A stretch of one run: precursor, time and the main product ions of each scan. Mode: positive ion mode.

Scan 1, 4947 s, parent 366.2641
• 268.308/878
• 303.333/874
• 306.182/1724
• 307.214/2137
• 308.177/1332
• 309.230/1646
• 312.347/1038
• 321.375/825
• 348.313/8389
• 349.411/10000

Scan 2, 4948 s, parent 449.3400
• 99.125/3230
• 142.179/4922
• 289.089/2471
• 290.129/10000
• 291.171/9009
• 308.238/2537
• 309.241/3232
• 391.211/2837
• 431.349/7998
• 432.449/3486

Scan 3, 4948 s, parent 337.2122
• 179.136/1353
• 238.234/1028
• 249.280/1227
• 251.159/1004
• 275.275/1183
• 277.222/10000
• 278.308/814
• 279.246/3374
• 291.358/1782
• 320.299/1891

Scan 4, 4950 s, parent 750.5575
• 361.356/1977
• 364.283/5497
• 387.219/2963
• 390.305/8615
• 626.733/4277
• 652.664/2612
• 663.648/2020
• 690.678/2271
• 732.713/10000
• 733.677/3725

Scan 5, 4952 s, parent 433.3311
• 85.096/3230
• 127.091/5850
• 141.105/6660
• 275.090/8145
• 289.076/10000
• 293.215/2507
• 320.955/7769
• 322.923/4971
• 415.327/3687
• 416.326/2517

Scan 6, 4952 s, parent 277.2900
• 132.138/4561
• 146.154/10000
• 221.117/378

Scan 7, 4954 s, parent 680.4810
• 109.102/1821
• 133.087/1819
• 512.257/1616
• 549.314/1951
• 550.317/7465
• 552.326/1756
• 606.379/10000
• 661.741/3059
• 662.441/3836
• 662.684/2829

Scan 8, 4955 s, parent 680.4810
• 620.398/1660
• 621.362/591
• 622.481/1139
• 624.472/2207
• 644.791/565
• 645.604/974
• 662.012/1162
• 662.674/10000
• 663.634/6502
• 671.973/566

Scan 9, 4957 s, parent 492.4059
• 309.322/561
• 433.343/4028
• 434.285/1963
• 435.355/3494
• 436.397/800
• 437.359/758
• 448.280/1680
• 457.558/666
• 475.477/10000
• 476.365/3315

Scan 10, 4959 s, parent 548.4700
• 140.113/1655
• 207.226/1725
• 264.268/10000
• 305.135/2355
• 306.145/2539
• 441.517/1627
• 487.305/1832
• 490.255/1905
• 507.076/1596
• 530.530/8000

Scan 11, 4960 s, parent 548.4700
• 264.298/991
• 418.396/838
• 461.395/812
• 488.553/1335
• 489.383/1321
• 490.338/1790
• 502.650/1395
• 513.480/967
• 530.564/10000
• 531.466/6969

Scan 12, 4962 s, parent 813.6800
• 184.050/10000
• 728.749/279
• 753.915/319
• 754.806/383
• 755.679/263
• 795.810/3276

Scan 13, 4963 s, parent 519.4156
• 387.241/858
• 431.352/869
• 445.502/1198
• 459.307/3661
• 460.277/765
• 461.368/2714
• 473.466/827
• 483.530/992
• 501.515/10000
• 502.484/1412

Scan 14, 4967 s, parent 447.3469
• 99.137/1912
• 141.126/7705
• 149.013/619
• 287.976/490
• 289.220/10000
• 307.255/3269
• 429.504/203

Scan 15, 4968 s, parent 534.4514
• 109.101/10000
• 135.883/8438
• 213.136/8420
• 244.820/8900
• 302.222/8958
• 313.264/8981
• 344.686/9983
• 519.370/8791
• 524.398/9554
• 526.941/8495

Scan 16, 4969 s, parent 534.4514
• 447.450/1597
• 449.344/1308
• 474.546/2059
• 475.423/1207
• 476.441/2230
• 477.356/1157
• 498.517/1408
• 499.459/1028
• 516.498/10000
• 517.371/7367

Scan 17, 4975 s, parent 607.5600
• 137.088/549
• 249.280/850
• 267.259/4007
• 352.421/653
• 495.378/914
• 547.334/903
• 549.379/433
• 551.398/10000
• 589.535/2004
• 590.777/9692

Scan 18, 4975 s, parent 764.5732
• 102.128/3652
• 109.102/307
• 123.117/262
• 184.073/10000
• 185.077/2004
• 186.078/749
• 623.501/1417
• 640.602/347
• 651.267/239
• 704.520/232

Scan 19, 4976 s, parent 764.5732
• 184.180/782
• 465.525/1421
• 493.566/1158
• 623.661/10000
• 640.703/1263
• 704.546/1284
• 706.760/882
• 721.642/951
• 746.879/4531
• 747.823/2494

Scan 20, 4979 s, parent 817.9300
• 184.072/10000
• 757.775/3051
• 799.778/6784
• 800.806/3053

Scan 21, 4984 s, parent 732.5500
• 184.035/10000
• 185.001/259
• 647.664/1278
• 672.488/570
• 673.530/312
• 674.708/470
• 713.832/635
• 714.736/1880
• 715.665/1821
• 716.448/212

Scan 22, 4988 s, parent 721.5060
• 97.101/226
• 109.102/328
• 123.042/203
• 146.982/366
• 181.083/258
• 184.073/10000
• 185.077/859
• 197.081/202
• 469.198/292
• 623.498/341

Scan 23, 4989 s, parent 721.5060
• 184.115/5509
• 595.549/3207
• 597.657/3270
• 623.652/4004
• 660.902/2032
• 661.664/4460
• 663.519/4449
• 703.001/4978
• 703.816/10000
• 704.649/5018

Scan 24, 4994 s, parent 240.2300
• 100.105/2539
• 140.130/577
• 152.117/984
• 180.217/10000
• 181.085/4019
• 182.048/5098
• 198.088/1788
• 212.177/570
• 222.260/6675
• 223.253/3657

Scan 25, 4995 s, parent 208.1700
• 116.048/1001
• 137.126/829
• 148.150/2024
• 149.019/1586
• 150.135/10000
• 167.141/3625
• 168.101/876
• 180.167/4197
• 181.145/1543
• 191.142/8198

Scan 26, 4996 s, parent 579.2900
• 239.260/671
• 267.324/923
• 301.203/10000
• 518.533/349
• 519.439/933
• 521.472/914
• 560.654/1109
• 561.605/2156
• 562.593/1248
• 571.188/395

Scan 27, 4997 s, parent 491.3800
• 431.389/2162
• 432.413/958
• 433.300/1493
• 445.499/702
• 449.441/798
• 455.434/797
• 456.442/724
• 473.454/10000
• 474.512/1991
• 482.990/722

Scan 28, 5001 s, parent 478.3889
• 391.414/1769
• 418.358/3473
• 419.244/3406
• 420.335/4399
• 421.294/2039
• 433.527/1734
• 460.445/10000
• 461.307/9395
• 462.268/1306
• 470.125/1214

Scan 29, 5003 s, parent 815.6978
• 184.109/10000
• 184.942/642
• 674.772/296
• 755.727/238
• 756.689/249
• 757.733/508
• 772.765/264
• 797.835/2649
• 798.569/345

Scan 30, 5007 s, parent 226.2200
• 72.102/1310
• 94.126/1054
• 166.182/10000
• 169.160/830
• 180.087/1083
• 181.052/841
• 184.172/1165
• 185.027/1829
• 208.162/6831
• 209.177/1915

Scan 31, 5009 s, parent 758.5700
• 184.054/10000
• 281.100/3198
• 341.119/516
• 355.170/694
• 429.209/1649
• 503.111/3359
• 698.598/952
• 699.621/1720
• 740.644/2159
• 741.667/1024

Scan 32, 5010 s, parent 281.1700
• 149.045/920
• 150.019/1229
• 151.057/1176
• 205.157/2693
• 206.164/5542
• 207.096/10000
• 221.084/1305
• 245.204/1017
• 263.213/5098
• 264.294/1063

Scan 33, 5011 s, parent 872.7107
• 184.105/2737
• 573.701/901
• 575.685/4692
• 577.725/698
• 599.627/4084
• 601.597/578
• 687.839/739
• 837.943/709
• 854.915/1187
• 855.938/10000

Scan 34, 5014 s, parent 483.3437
• 227.143/2368
• 329.308/2104
• 423.330/6256
• 424.315/2098
• 425.301/2829
• 440.400/1118
• 447.547/2118
• 465.458/10000
• 466.479/8180
• 474.857/1934

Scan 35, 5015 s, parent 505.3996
• 409.417/1055
• 411.382/1091
• 420.393/1339
• 445.174/3895
• 446.335/1195
• 447.373/3422
• 461.372/1594
• 469.707/1328
• 487.487/10000
• 488.415/3575

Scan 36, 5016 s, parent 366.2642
• 207.220/799
• 235.253/979
• 279.310/1345
• 306.199/2346
• 307.294/1393
• 308.236/1284
• 309.166/1489
• 320.367/1041
• 348.384/10000
• 349.383/7100

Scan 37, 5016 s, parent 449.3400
• 141.091/10000
• 143.152/1918
• 289.237/4273
• 290.219/9423
• 291.180/7232
• 308.368/3910
• 389.409/1659
• 391.325/2393
• 431.521/7566
• 432.388/3296

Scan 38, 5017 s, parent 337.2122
• 179.209/1183
• 233.172/560
• 237.289/789
• 277.278/5444
• 279.304/1918
• 280.313/769
• 293.242/578
• 295.344/1608
• 319.329/10000
• 320.328/2280

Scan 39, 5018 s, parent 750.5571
• 364.293/6368
• 390.316/9116
• 626.707/8261
• 652.560/2280
• 663.624/2161
• 690.618/3877
• 691.506/2910
• 692.488/1707
• 732.729/10000
• 733.694/5000

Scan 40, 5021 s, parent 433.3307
• 98.984/10000
• 149.023/1428
• 154.121/601
• 155.123/248
• 208.953/922
• 210.950/1337

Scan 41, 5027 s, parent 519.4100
• 109.101/6974
• 123.116/6367
• 151.148/4744
• 179.025/5328
• 181.083/10000
• 195.099/6522
• 255.121/9869
• 281.266/5137
• 313.160/5170
• 445.243/5188

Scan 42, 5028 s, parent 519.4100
• 195.192/847
• 255.273/903
• 407.319/605
• 445.349/737
• 459.414/2550
• 460.356/672
• 461.262/2600
• 483.577/1273
• 501.535/10000
• 502.428/1877

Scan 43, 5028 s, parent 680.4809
• 109.101/2006
• 133.086/1314
• 311.291/1474
• 366.086/1307
• 512.270/1416
• 549.312/1944
• 550.314/5770
• 606.379/10000
• 662.437/3133
• 662.681/3267

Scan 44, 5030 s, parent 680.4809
• 576.041/525
• 606.576/848
• 620.599/1650
• 622.582/1110
• 624.555/2221
• 644.522/745
• 645.482/775
• 661.754/595
• 662.709/10000
• 663.696/6053

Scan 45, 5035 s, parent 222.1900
• 119.113/673
• 152.133/621
• 163.127/3230
• 166.165/931
• 180.142/5215
• 180.933/2061
• 182.073/1610
• 187.145/1083
• 204.167/10000
• 205.140/4646

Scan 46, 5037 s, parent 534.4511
• 111.961/8065
• 199.139/7378
• 229.233/7105
• 249.116/6836
• 282.197/6940
• 288.911/10000
• 344.122/7801
• 420.894/7123
• 474.858/8884
• 532.100/7820

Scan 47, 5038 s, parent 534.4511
• 440.365/1114
• 446.914/1055
• 474.379/1162
• 475.403/2417
• 476.462/2012
• 477.351/971
• 498.495/1360
• 516.533/10000
• 517.551/5312
• 525.732/913

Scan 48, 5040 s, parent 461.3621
• 85.116/2808
• 99.061/3386
• 141.096/6685
• 155.133/5620
• 289.120/10000
• 303.118/8613
• 307.172/3528
• 321.242/3145
• 401.227/1791
• 443.357/3616

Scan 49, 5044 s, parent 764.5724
• 102.128/3811
• 109.101/411
• 119.087/335
• 184.073/10000
• 185.077/2793
• 186.078/1539
• 299.681/274
• 623.502/1428
• 640.602/762
• 746.783/381

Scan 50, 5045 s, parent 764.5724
• 184.055/1427
• 493.577/1056
• 623.628/10000
• 640.921/920
• 679.267/777
• 704.924/811
• 705.813/975
• 729.577/991
• 746.683/4441
• 747.768/3028

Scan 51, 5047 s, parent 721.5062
• 146.982/396
• 184.073/10000
• 185.077/809
• 469.193/231
• 623.508/209

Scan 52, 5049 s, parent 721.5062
• 184.083/4473
• 185.175/1717
• 595.310/3220
• 597.661/3552
• 623.620/5086
• 661.482/5346
• 663.637/3172
• 702.794/4542
• 703.686/10000
• 704.726/5488

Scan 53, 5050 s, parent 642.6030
• 95.086/894
• 97.102/798
• 109.101/1057
• 255.233/846
• 283.268/732
• 329.976/677
• 484.462/636
• 490.253/606
• 525.576/1525
• 642.596/10000

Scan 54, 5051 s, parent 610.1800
• 149.045/1332
• 221.084/2150
• 239.095/909
• 281.051/1077
• 283.263/1175
• 285.010/1489
• 299.062/1497
• 355.070/10000
• 415.037/966
• 591.662/1555

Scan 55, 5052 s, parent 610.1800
• 221.172/378
• 267.200/307
• 281.120/600
• 283.323/685
• 355.140/10000
• 371.143/631
• 577.316/451
• 591.842/2047
• 592.859/1195
• 593.617/440

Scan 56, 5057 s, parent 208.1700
• 115.929/5669
• 148.151/6060
• 149.139/1320
• 151.176/1686
• 166.173/6069
• 167.090/4412
• 168.023/1481
• 180.080/8726
• 190.215/4282
• 191.165/10000

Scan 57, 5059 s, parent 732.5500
• 184.010/10000
• 185.103/306
• 634.611/310
• 647.646/1266
• 672.036/449
• 672.857/514
• 674.556/461
• 713.909/721
• 714.800/1652
• 715.752/1792

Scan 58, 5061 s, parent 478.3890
• 391.360/3474
• 418.389/4969
• 419.340/5796
• 420.349/4553
• 421.345/2258
• 433.359/1877
• 437.136/4049
• 443.372/5544
• 459.901/4037
• 461.395/10000

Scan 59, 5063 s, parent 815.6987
• 184.078/10000
• 185.211/315
• 674.559/205
• 755.835/446
• 756.756/207
• 757.809/363
• 772.608/231
• 797.897/3232

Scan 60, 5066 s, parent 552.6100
• 296.371/3172
• 297.312/1157
• 352.433/1460
• 493.384/1481
• 494.534/1141
• 495.578/1314
• 496.416/5227
• 534.600/10000
• 535.589/8733

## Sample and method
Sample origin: Mus musculus; MERS coronavirus
Mass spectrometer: LTQ Orbitrap Velos
Sample: strain: C57BL/6J-hDPP4; time: day 7; material: lung; treatment: icMERS-CoV MA1 infection, 5x10^6 pfu; method: lipidomics LC-MS/MS positive mode, LTQ Orbitrap Velos, HSS T3; dose: 5x10^6 pfu
Dataset: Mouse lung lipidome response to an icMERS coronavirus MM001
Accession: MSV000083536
